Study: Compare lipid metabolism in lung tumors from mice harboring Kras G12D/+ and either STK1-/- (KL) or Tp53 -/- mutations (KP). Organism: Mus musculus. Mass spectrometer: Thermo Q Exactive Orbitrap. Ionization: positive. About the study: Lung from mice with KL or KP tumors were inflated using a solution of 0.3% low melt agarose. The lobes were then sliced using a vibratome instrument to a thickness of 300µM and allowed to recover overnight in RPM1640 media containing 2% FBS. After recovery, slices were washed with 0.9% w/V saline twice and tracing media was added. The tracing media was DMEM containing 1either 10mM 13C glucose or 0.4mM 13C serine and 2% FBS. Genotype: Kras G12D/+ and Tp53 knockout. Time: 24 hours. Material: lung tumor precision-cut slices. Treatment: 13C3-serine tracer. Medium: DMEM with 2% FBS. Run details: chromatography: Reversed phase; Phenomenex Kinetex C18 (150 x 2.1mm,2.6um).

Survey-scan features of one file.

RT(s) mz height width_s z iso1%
1031 819.727 2.1e6 17 - -
1031 960.895 1.0e6 34 - -
1031 979.773 8.8e5 13 - -
1032 909.765 4.7e6 32 - -
1032 802.689 3.8e6 29 1 47
1032 813.787 3.3e6 15 1 62
1032 1447.039 1.9e6 15 - -
1032 1431.016 1.5e6 9 - -
1032 1449.046 9.4e5 14 - -
1033 822.737 2.4e6 19 - -
1033 693.558 9.6e5 10 - -
1033 901.759 8.2e5 13 - -
1033 820.811 1.3e6 15 - -
1033 552.498 9.4e5 13 1 46
1033 911.770 8.4e5 13 - -
1034 690.610 1.5e6 14 - -
1034 890.672 9.8e5 17 - -
1034 524.467 7.5e5 28 1 45
1034 812.655 1.3e6 8 1 59
1034 822.817 8.1e5 10 - -
1035 910.786 3.4e6 20 1 70
1035 892.678 1.9e6 16 - -
1035 999.741 1.2e6 11 1 75
1035 1025.837 9.8e5 35 - -
1035 823.740 8.2e5 18 - -
1036 976.824 2.0e6 30 - -
1036 889.668 1.7e6 14 - -
1036 746.666 9.5e5 7 1 67
1036 974.817 8.0e6 32 - -
1036 821.733 4.7e6 18 - -
1036 887.800 1.7e6 9 1 69
1036 892.820 1.2e6 11 - -
1036 526.482 1.2e6 25 1 51
1036 523.472 1.0e6 24 - -
1036 1032.800 8.2e5 10 1 73
1037 893.682 1.4e6 18 - -
1037 883.789 7.2e6 15 1 30
1037 650.645 1.0e6 5 - -
1037 816.703 1.0e6 2 - -
1037 648.629 9.4e5 4 - -
1037 902.763 7.4e5 8 - -
1038 889.808 2.1e6 10 - -
1038 894.826 1.1e6 16 - -
1038 895.829 1.0e6 13 - -
1039 891.817 2.3e6 16 - -
1039 977.791 1.4e6 17 - -
1039 884.732 7.6e5 16 - -
1039 1024.833 1.4e6 29 - -
1039 786.661 1.2e6 13 - -
1040 975.821 5.5e6 33 - -
1040 818.723 3.4e6 21 - -
1040 875.711 2.9e6 46 - -
1040 893.825 2.0e6 25 - -
1040 978.849 1.7e6 42 - -
1040 913.771 8.1e5 16 - -
1040 990.806 7.9e5 14 - -
1040 919.697 8.6e5 16 1 43
1040 727.622 8.3e5 13 - -
1040 963.905 7.5e5 36 - -
1040 977.828 7.3e5 19 - -
1040 940.795 7.3e5 20 - -
1041 978.793 1.2e6 10 - -
1041 854.759 1.2e6 17 - -
1041 626.513 8.1e5 10 1 47
1041 820.732 7.5e5 16 - -
1041 835.749 5.4e6 30 1 53
1041 833.743 2.7e6 30 - -
1041 879.723 1.9e6 18 - -
1041 989.802 1.2e6 17 - -
1041 1002.849 1.1e6 62 - -
1041 787.665 8.2e5 9 - -
1042 722.666 9.1e5 9 - -
1042 951.732 2.1e6 32 - -
1042 890.816 2.1e6 32 - -
1042 918.695 1.7e6 16 - -
1042 927.776 8.2e5 11 1 57
1043 929.758 3.3e6 30 - -
1043 968.710 2.9e6 17 1 59
1043 999.822 1.9e6 23 - -
1043 1456.027 1.0e6 17 - -
1043 899.711 4.2e6 18 1 64
1043 939.786 8.1e5 12 - -
1043 937.833 6.9e5 8 - -
1044 726.619 1.1e6 15 - -
1045 965.699 1.9e6 32 - -
1045 902.720 5.9e6 16 1 61
1045 832.739 4.5e6 31 - -
1045 1474.058 1.3e6 16 - -
1045 521.457 6.9e5 15 1 44
1046 834.747 1.2e6 31 - -
1046 901.717 1.1e6 17 - -
1046 818.663 8.3e5 15 - -
1046 1649.448 8.0e5 26 1 83
1046 799.679 3.1e6 15 - -
1046 603.535 1.5e6 17 - -
1047 910.767 2.6e6 29 - -
1047 887.818 2.1e6 23 1 56
1047 915.685 1.1e6 14 - -
1047 1457.031 1.0e6 15 - -
1047 856.741 2.1e6 16 1 54
1047 901.779 1.7e6 14 - -
1047 836.677 1.1e6 15 1 65
1048 867.782 9.9e5 23 - -
1049 1473.055 1.5e6 16 - -
1049 959.779 1.5e6 19 1 55
1049 1429.390 1.0e6 13 1 67
1050 930.840 3.2e6 27 - -
1050 904.824 2.8e6 19 - -
1050 1424.392 2.1e6 11 - -
1050 748.682 9.5e5 13 1 46
1050 933.789 7.4e5 14 - -
1050 931.843 5.9e6 24 1 54
1050 1425.393 3.1e6 12 1 109
1050 886.814 2.6e6 20 - -
1050 859.750 2.0e6 15 1 62
1050 934.823 2.0e6 28 1 77
1050 956.770 1.4e6 19 1 63
1050 988.908 1.3e6 23 1 78
1050 889.763 1.1e6 28 1 58
1050 1478.009 7.2e5 16 1 101
1051 884.842 1.7e6 15 1 56
1051 800.682 1.5e6 30 - -
1051 763.664 1.4e6 11 1 29
1051 1002.751 1.1e6 10 - -
1052 984.895 1.5e6 73 - -
1052 885.811 7.8e6 23 - -
1052 762.661 2.2e6 14 - -
1052 1003.754 7.3e5 12 - -
1053 998.797 6.5e6 26 - -
1053 953.758 2.1e6 14 1 67
1053 987.905 1.9e6 25 - -
1053 736.645 1.1e6 10 - -
1053 907.795 1.1e6 16 - -
1053 934.853 7.4e5 18 - -
1054 696.666 2.1e6 19 1 51
1054 999.799 2.1e6 26 - -
1054 933.850 1.9e6 20 - -
1054 894.697 9.0e5 17 - -
1055 898.786 5.9e6 13 1 78
1055 862.787 2.2e6 18 - -
1055 752.728 1.5e6 16 1 60
1056 906.792 1.5e6 19 - -
1056 958.822 1.0e6 16 1 69
1056 769.670 7.0e5 10 - -
1057 861.766 8.6e5 17 - -
1057 861.732 6.9e5 14 - -
1057 856.776 6.0e6 15 1 64
1057 768.666 9.5e5 12 - -
1058 882.755 2.4e6 18 - -
1058 782.724 6.9e5 14 - -
1059 885.765 2.9e6 15 - -
1059 951.817 2.3e6 22 - -
1059 935.747 1.5e6 13 1 70
1059 863.790 1.2e6 17 - -
1059 824.753 4.5e6 14 - -
1060 858.783 1.3e6 16 - -
1060 932.770 9.9e5 12 1 39
1060 905.758 1.4e6 15 - -
1060 927.733 1.4e6 13 - -
1060 883.758 1.3e6 19 1 43
1060 953.791 1.1e6 12 - -
1061 820.739 7.0e6 14 1 52
1061 668.634 5.0e6 13 1 48
1061 825.756 1.7e6 13 - -
1061 846.746 1.7e6 14 - -
1061 886.768 1.5e6 15 1 30
1061 800.713 7.7e5 9 - -
1061 935.780 7.5e5 12 - -
1061 877.717 6.9e5 5 - -
1061 971.780 6.8e6 12 1 66
1061 925.726 5.4e6 13 - -
1061 968.770 5.4e6 12 1 66
1061 965.802 1.6e6 15 - -
1061 941.700 1.6e6 16 - -
1061 891.685 8.0e5 35 - -
1063 942.703 1.2e6 13 1 44
1063 880.745 9.8e5 19 1 35
1063 706.707 8.1e5 8 - -
1063 849.695 7.4e5 13 - -
1063 954.792 6.9e5 11 - -
1063 926.729 3.7e6 12 - -
1063 944.710 2.7e6 14 1 55
1063 673.589 2.6e6 13 1 49
1063 852.705 1.2e6 10 1 60
1063 966.805 8.8e5 13 1 51
1063 828.705 7.8e5 12 - -
1064 976.736 7.4e5 12 - -
1064 973.726 7.2e5 11 1 62
1064 962.792 8.5e5 15 1 78
1072 703.576 2.5e6 7 1 45
1072 706.539 1.6e6 6 1 41
1073 734.571 6.2e6 5 1 40
1073 813.686 3.2e6 5 1 51
1073 815.701 2.5e6 5 1 58
1073 732.555 2.0e6 5 1 44
1073 760.587 2.0e6 5 - -
1073 758.571 1.6e6 5 1 49
1073 782.571 1.5e6 5 1 44
1073 811.670 1.0e6 5 1 49
1073 718.576 9.3e5 5 1 41
1073 810.602 7.3e5 5 1 47
1073 786.602 7.1e5 5 - -
1075 761.590 9.1e5 5 - -
1079 834.527 1.4e6 20 - -
1080 815.555 1.7e6 17 1 36
1080 839.555 1.0e6 17 - -
1081 812.544 8.0e6 17 1 55
1081 788.546 2.3e6 17 1 54
1081 793.570 1.8e6 17 1 35
1081 762.530 1.4e6 16 1 47
1081 835.530 8.0e5 19 - -
1082 840.576 7.9e5 16 1 59
1082 836.545 2.0e6 17 1 63
